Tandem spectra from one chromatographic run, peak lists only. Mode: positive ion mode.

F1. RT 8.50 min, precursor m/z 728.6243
strong (>30%): 337.1041 711.5618 712.5623
medium (5-30%): 133.0873 177.1122 221.1381 227.1349 338.1172 341.3439 365.1325 381.2272 383.2406 385.3669 398.2502 415.2615 453.2476 713.5641 725.5086

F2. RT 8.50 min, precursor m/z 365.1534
strong (>30%): 105.0678 115.0789 149.0221 151.0971 213.1484 256.2117 307.1627 363.2699

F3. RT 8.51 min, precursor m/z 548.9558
strong (>30%): 173.1536 539.9133 540.4160
medium (5-30%): 115.1112 117.0910 175.1323 214.1542 231.1947 233.1747 243.1757 269.7200 298.7400 301.2173 327.7620 540.9169 541.4158 542.3914 542.8918

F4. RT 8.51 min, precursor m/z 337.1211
strong (>30%): 137.0991 321.3156 335.2321

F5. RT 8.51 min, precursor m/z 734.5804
strong (>30%): 125.1322 173.0177 200.1179 231.2009 249.1117 383.2424 436.2379 533.3050 549.3476 571.4791 572.4752 577.3359 593.3301 594.3359 730.5875 731.4598 731.4966 731.5386

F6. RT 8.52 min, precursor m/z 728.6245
strong (>30%): 337.1030 383.2391 711.5604 712.5636 713.5689
medium (5-30%): 177.1113 209.1127 227.1267 338.1135 341.3415 353.2131 355.2476 399.2351 428.8413 521.3748 691.4536 725.4841 726.0227

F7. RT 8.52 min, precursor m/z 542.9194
strong (>30%): 115.1111 173.1535 214.1555 539.9150 540.4126
medium (5-30%): 117.0903 174.1560 231.1964 233.1757 243.1775 269.7215 270.2200 272.1943 298.7382 330.2357 405.3198 540.9146 541.4160

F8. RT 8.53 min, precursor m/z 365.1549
strong (>30%): 95.0859 111.0790 113.1335 149.0225 165.0823 237.1149 243.0975 303.2447 319.2891 320.8523 343.0872 363.1836

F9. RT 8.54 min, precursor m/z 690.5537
strong (>30%): 106.0844 133.0961 157.1014 188.1386 214.1193 227.1241 247.2346 291.2278 309.2855 342.2186 419.3182 654.4554 686.3434 686.5563 687.4812 687.5942 688.5217 688.9084

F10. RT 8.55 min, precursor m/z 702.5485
strong (>30%): 227.1293 383.2052 401.2166 667.4781
medium (5-30%): 111.0796 213.1123 231.1238 384.2105 402.2198 497.3823 498.3886 511.3947 512.4040 639.4598 668.4788 669.4919 685.4891 700.4590

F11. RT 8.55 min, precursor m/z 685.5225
strong (>30%): 213.1091 227.1274 383.2039 384.2070 401.2152 497.3795 667.4752 668.5457
medium (5-30%): 97.1011 125.0959 133.0853 402.2195 403.2315 415.2458 511.3940 667.5359 668.4709 669.4784

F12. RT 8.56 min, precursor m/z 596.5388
strong (>30%): 579.4824 580.4904
medium (5-30%): 105.0692 133.0869 177.1110 221.1369 265.1693 297.3132 327.2000 406.3515 453.3526 535.4581 562.5237 581.4856 581.5369 593.4023 593.4713 594.4025

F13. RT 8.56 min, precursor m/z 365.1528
strong (>30%): 128.9821 149.0269 243.1021 244.8894 264.1937

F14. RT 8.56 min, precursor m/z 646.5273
strong (>30%): 116.0792 135.1021 151.1117 215.1500 218.1201 227.1347 227.2010 255.2286 284.8675 301.2158 313.2730 341.1713 365.6942 506.2501 626.4899 643.5547 644.4940 644.9537

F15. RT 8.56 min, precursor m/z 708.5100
strong (>30%): 365.1338 366.1407
medium (5-30%): 112.0829 129.0702 149.0779 163.0730 178.1256 215.1908 227.1966 229.1527 283.2590 284.7064 285.1997 311.2985 333.7791 335.1207 620.5297 706.4393

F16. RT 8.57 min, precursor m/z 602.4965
strong (>30%): 141.1140 165.0900 221.1402 226.9490 227.2007 255.2959 327.1780 365.1264 411.3540 475.3083 551.4207 581.5387 582.4855 583.5139 599.4534 599.5181 599.9471 600.4346

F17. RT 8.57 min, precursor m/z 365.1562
strong (>30%): 133.0876 173.1354 203.1555 243.0955 269.0078 280.0193 334.7533

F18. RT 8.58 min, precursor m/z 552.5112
strong (>30%): 535.4566 536.4590
medium (5-30%): 133.0843 173.1561 177.1133 185.1338 214.1529 272.1969 283.1765 299.3004 341.3385 383.2345 385.3675 465.3270 537.4640 550.6360
weak (<5%): 111.1146 195.1290

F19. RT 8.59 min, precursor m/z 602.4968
strong (>30%): 121.0974 127.1125 173.1510 177.0948 203.1582 255.2313 256.2401 269.2458 299.2211 314.2061 327.1829 339.0847 403.2074 438.8416 453.3407 473.3250 551.3830 557.4199

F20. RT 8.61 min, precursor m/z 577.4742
strong (>30%): 173.1543 227.2025 269.7211 558.4033 568.9374 569.4294 571.9134
medium (5-30%): 115.1117 117.0899 298.7362 338.7479 375.2502 475.3296 569.9365 570.4495 571.4120 574.4099 575.4189

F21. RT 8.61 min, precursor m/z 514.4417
strong (>30%): 105.0326 177.0907
medium (5-30%): 99.0423 123.0403 178.0901 184.1322 227.1465 236.1330 247.0764 248.0724 261.1485 305.2384 341.3179 343.3411 366.1465 374.2176 511.3037 512.9054

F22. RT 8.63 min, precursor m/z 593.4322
strong (>30%): 95.0820 109.0993 137.0920 216.1805 231.1902 269.2230 291.1972 305.1624 311.2142 316.1872 330.2324 338.3018 366.3559 423.3587 427.3664 485.3297 523.3913 591.4094

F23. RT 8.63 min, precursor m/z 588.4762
strong (>30%): 227.1266 315.1779 383.3168 483.3626 553.4146
medium (5-30%): 94.0727 173.0820 239.2381 293.2057 295.2263 313.2342 316.1790 333.7898 384.3170 481.3434 484.3715 551.4239 554.4139

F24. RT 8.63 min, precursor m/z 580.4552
strong (>30%): 569.4350 577.4481 577.9483 578.4494
medium (5-30%): 115.1114 117.0904 173.1541 231.1985 232.2037 269.7202 289.2375 299.2421 568.9340 569.9368 571.4117 571.9135 572.9196 578.9551

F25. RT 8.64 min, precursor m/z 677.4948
strong (>30%): 131.1041 197.1504 227.1280 248.8879 283.2613 337.1085 338.7334 365.1348 366.1409 399.2330 483.4068 555.4252 639.5271 663.4590 674.4312 674.4919 675.4481
medium (5-30%): 109.0620

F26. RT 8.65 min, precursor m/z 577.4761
strong (>30%): 173.1539 568.9344 569.4355
medium (5-30%): 115.1118 117.0910 174.1559 175.1317 231.1951 233.1750 269.7202 298.7425 327.7601 569.9371 570.4352 571.4086 571.9136 572.4213
weak (<5%): 270.2188

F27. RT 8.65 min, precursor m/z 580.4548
strong (>30%): 568.9337 569.4354 577.4488 577.9495 578.4500
medium (5-30%): 115.1119 117.0909 173.1536 231.1958 233.1728 269.7204 272.1959 299.2399 569.9362 570.4370 571.4102 571.9110 578.9525

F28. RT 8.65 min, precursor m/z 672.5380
strong (>30%): 227.1287 381.2258 399.2353 467.3741 483.3657 637.4696
medium (5-30%): 109.1026 155.1068 227.2010 228.1311 373.2218 382.2328 400.2440 484.3752 638.4775 639.4761 640.4814 655.4824

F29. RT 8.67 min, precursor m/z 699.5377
strong (>30%): 227.1277 397.2215 415.2329 511.4003 681.4925 682.5006
medium (5-30%): 97.1028 107.0836 109.1042 125.0966 171.1006 228.1277 398.2279 416.2357 512.3997 513.4116 522.5004 663.4838

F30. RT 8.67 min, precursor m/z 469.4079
strong (>30%): 133.0853 141.0213 151.1007 153.0855 155.1043 175.0087 250.2544 267.2661 270.2380 281.1415 288.2532 298.2831 375.3517 376.3493 396.2198 450.4187 451.3799 467.3760

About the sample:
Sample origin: Homo sapiens
Mass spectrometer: maXis
This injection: material: skin swab
Data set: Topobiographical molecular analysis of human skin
